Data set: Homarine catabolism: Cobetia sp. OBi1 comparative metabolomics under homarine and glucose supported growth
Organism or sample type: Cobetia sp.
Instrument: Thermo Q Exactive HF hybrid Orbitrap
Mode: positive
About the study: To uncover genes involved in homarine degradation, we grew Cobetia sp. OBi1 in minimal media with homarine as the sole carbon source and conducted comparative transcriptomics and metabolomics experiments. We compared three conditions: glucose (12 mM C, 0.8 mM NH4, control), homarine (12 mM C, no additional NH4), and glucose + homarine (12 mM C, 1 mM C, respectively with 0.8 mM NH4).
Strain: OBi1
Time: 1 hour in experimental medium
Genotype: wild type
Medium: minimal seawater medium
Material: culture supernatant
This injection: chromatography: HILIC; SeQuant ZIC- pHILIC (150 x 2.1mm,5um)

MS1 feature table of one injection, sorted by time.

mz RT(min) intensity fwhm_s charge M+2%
198.149 2.85 2.4e4 16 - -
233.113 2.85 2.3e4 11 - -
493.328 2.87 3.8e4 41 - -
178.062 2.87 3.4e4 14 - -
162.067 2.87 3.0e4 27 - -
210.197 2.87 3.0e4 28 - -
78.035 2.87 2.8e4 17 - -
182.082 2.87 2.7e4 18 - -
73.085 2.87 2.7e4 7 - -
174.186 2.87 2.6e4 34 - -
191.046 2.87 2.2e4 14 - -
152.035 2.88 4.1e4 27 - -
197.129 2.88 3.1e4 25 - -
123.041 2.88 3.0e4 5 - -
155.118 2.88 2.3e4 40 - -
148.040 2.88 2.2e4 24 - -
152.107 2.88 2.1e4 5 - -
297.050 2.90 1.5e5 155 - -
180.102 2.90 3.2e4 26 - -
205.061 2.90 3.2e4 24 - -
97.042 2.90 3.0e4 19 - -
133.134 2.90 2.6e4 31 - -
288.944 2.90 2.3e4 10 - -
536.166 2.90 2.1e4 8 - -
279.020 2.91 4.9e4 13 - -
65.027 2.91 3.2e4 116 - -
101.060 2.91 3.2e4 24 - -
180.982 2.91 2.6e4 15 - -
316.285 2.91 2.2e4 8 - -
115.076 2.91 1.9e4 6 - -
139.076 2.93 2.7e4 22 - -
431.385 2.93 2.4e4 11 - -
243.055 2.93 2.3e4 43 - -
379.141 2.93 2.0e4 7 - -
131.076 2.94 7.6e4 17 - -
114.055 2.94 2.6e4 12 - -
138.038 2.94 2.2e4 7 - -
332.186 2.96 3.0e4 13 - -
238.062 2.96 2.2e4 11 - -
159.113 2.96 2.1e4 8 - -
84.058 2.97 3.4e4 62 - -
153.091 2.97 3.1e4 61 - -
125.046 2.97 2.3e4 4 - -
226.054 2.97 2.1e4 16 - -
340.349 2.97 2.0e4 19 - -
257.153 2.99 3.8e4 43 - -
189.114 2.99 3.2e4 21 - -
247.166 2.99 3.1e4 16 - -
391.961 2.99 2.8e4 13 - -
255.076 2.99 2.2e4 6 - -
213.066 3.00 1.5e5 37 - -
169.098 3.00 3.8e4 43 - -
275.278 3.00 3.4e4 45 - -
155.082 3.00 2.6e4 22 - -
117.066 3.00 2.3e4 16 - -
520.356 3.02 5.0e4 33 - -
136.087 3.02 4.2e4 19 - -
420.215 3.02 3.4e4 41 - -
437.044 3.02 3.2e4 70 - -
114.067 3.02 2.7e4 34 - -
216.124 3.02 2.5e4 36 - -
121.029 3.02 2.3e4 18 - -
464.375 3.02 2.1e4 7 - -
721.508 3.02 1.9e4 8 - -
131.090 3.03 3.1e4 25 - -
240.077 3.05 2.5e4 17 - -
162.009 3.05 2.4e4 18 - -
323.057 3.07 3.4e4 23 - -
156.066 3.07 3.4e4 18 - -
203.082 3.07 3.0e4 11 - -
182.082 3.07 3.0e4 8 - -
190.070 3.07 2.4e4 14 - -
185.092 3.07 2.3e4 9 - -
214.144 3.07 2.2e4 7 - -
233.186 3.08 7.9e4 25 - -
194.998 3.08 3.7e4 89 - -
175.040 3.08 3.0e4 15 - -
306.182 3.08 2.1e4 16 - -
164.971 3.08 2.0e4 8 - -
134.072 3.10 6.0e4 36 - -
126.078 3.10 4.9e4 12 - -
156.991 3.10 3.1e4 43 - -
127.062 3.10 2.5e4 21 - -
288.944 3.10 2.5e4 9 - -
198.113 3.10 2.5e4 34 - -
282.031 3.10 2.3e4 8 - -
152.107 3.10 1.9e4 23 - -
100.040 3.11 4.6e4 29 - -
314.148 3.11 3.2e4 28 - -
125.097 3.11 2.5e4 17 - -
162.055 3.13 1.4e5 26 - -
273.127 3.13 2.0e4 6 - -
183.113 3.13 1.9e4 8 - -
176.002 3.14 3.5e4 14 - -
153.077 3.14 3.1e4 58 - -
176.071 3.14 3.1e4 17 - -
184.097 3.14 2.6e4 28 - -
349.166 3.14 2.5e4 12 - -
156.139 3.14 2.0e4 7 - -
377.144 3.14 2.0e4 7 - -
124.113 3.16 3.8e4 48 - -
68.050 3.16 2.4e4 33 - -
162.103 3.16 2.1e4 8 - -
253.061 3.16 1.8e4 6 - -
215.045 3.17 4.5e4 67 - -
155.082 3.17 2.6e4 12 - -
97.085 3.17 2.3e4 13 - -
238.061 3.17 1.8e4 11 - -
240.104 3.19 7.1e4 14 - -
122.061 3.19 6.7e4 30 - -
128.082 3.19 3.1e4 64 - -
158.082 3.19 2.4e4 20 - -
294.952 3.19 2.4e4 28 - -
133.076 3.19 2.4e4 16 - -
140.054 3.19 2.2e4 17 - -
111.081 3.19 2.1e4 5 - -
124.076 3.20 6.9e4 39 - -
137.108 3.20 3.5e4 113 - -
449.338 3.20 2.9e4 34 - -
157.098 3.20 2.4e4 24 - -
183.102 3.20 2.4e4 22 - -
167.107 3.20 1.9e4 5 - -
121.040 3.22 8.3e4 45 - -
198.149 3.22 2.5e4 18 - -
126.046 3.22 2.2e4 13 - -
384.359 3.22 2.1e4 17 - -
105.045 3.23 7.3e4 7 - -
155.107 3.23 2.1e4 11 - -
170.154 3.23 2.1e4 6 - -
218.155 3.25 2.5e4 6 - -
357.968 3.25 2.5e4 20 - -
180.982 3.25 2.4e4 17 - -
228.124 3.25 2.2e4 24 - -
123.041 3.26 2.1e4 6 - -
153.066 3.28 8.3e4 21 - -
189.114 3.28 2.9e4 28 - -
202.108 3.28 2.3e4 10 - -
214.984 3.28 2.1e4 8 - -
371.093 3.30 4.0e4 57 - -
413.988 3.30 3.4e4 34 - -
339.088 3.30 3.0e4 42 - -
243.207 3.30 2.2e4 6 - -
332.186 3.30 2.1e4 12 - -
134.082 3.31 4.8e4 21 - -
233.113 3.31 2.6e4 10 - -
663.455 3.31 2.1e4 7 - -
151.051 3.33 1.2e5 27 - -
150.078 3.33 3.0e4 15 - -
253.061 3.33 2.5e4 27 - -
416.215 3.33 2.0e4 7 - -
231.123 3.33 2.0e4 12 - -
148.051 3.34 3.1e4 22 - -
297.042 3.34 1.9e4 8 - -
229.200 3.34 1.8e4 9 - -
171.056 3.36 3.0e4 27 - -
282.031 3.36 2.6e4 74 - -
428.090 3.36 2.4e4 11 - -
112.040 3.36 2.2e4 7 - -
294.207 3.37 3.4e4 58 - -
135.077 3.37 3.3e4 24 - -
212.213 3.37 3.2e4 123 - -
464.374 3.37 2.8e4 9 - -
229.073 3.37 2.2e4 12 - -
131.082 3.39 2.6e4 36 - -
121.053 3.40 9.1e4 14 - -
105.045 3.40 7.0e4 8 - -
132.003 3.40 5.9e4 20 - -
190.070 3.40 2.7e4 23 - -
174.149 3.40 2.6e4 20 - -
175.953 3.40 2.3e4 9 - -
162.103 3.40 2.2e4 8 - -
191.045 3.40 2.2e4 7 - -
96.056 3.42 7.3e4 16 - -
136.062 3.42 2.6e4 7 - -
68.050 3.42 2.6e4 10 - -
126.075 3.42 1.9e4 8 - -
212.075 3.43 6.6e4 41 - -
125.037 3.43 4.3e4 6 - -
139.075 3.43 2.8e4 10 - -
133.076 3.43 2.7e4 6 - -
144.081 3.43 2.4e4 15 - -
203.101 3.43 2.3e4 17 - -
344.299 3.43 2.2e4 31 - -
193.134 3.43 2.2e4 6 - -
369.135 3.45 9.0e4 111 - -
170.082 3.45 7.0e4 16 - -
93.045 3.45 6.2e4 77 - -
126.044 3.45 5.1e4 27 - -
374.021 3.45 3.8e4 33 - -
397.167 3.45 3.8e4 41 - -
95.019 3.45 3.2e4 62 - -
72.045 3.45 2.8e4 7 - -
172.153 3.45 2.8e4 76 - -
536.166 3.45 2.1e4 9 - -
135.067 3.45 2.0e4 5 - -
238.062 3.45 1.9e4 7 - -
382.131 3.46 1.3e5 127 - -
113.071 3.46 1.0e5 51 - -
165.066 3.46 8.8e4 70 - -
105.045 3.46 8.0e4 6 - -
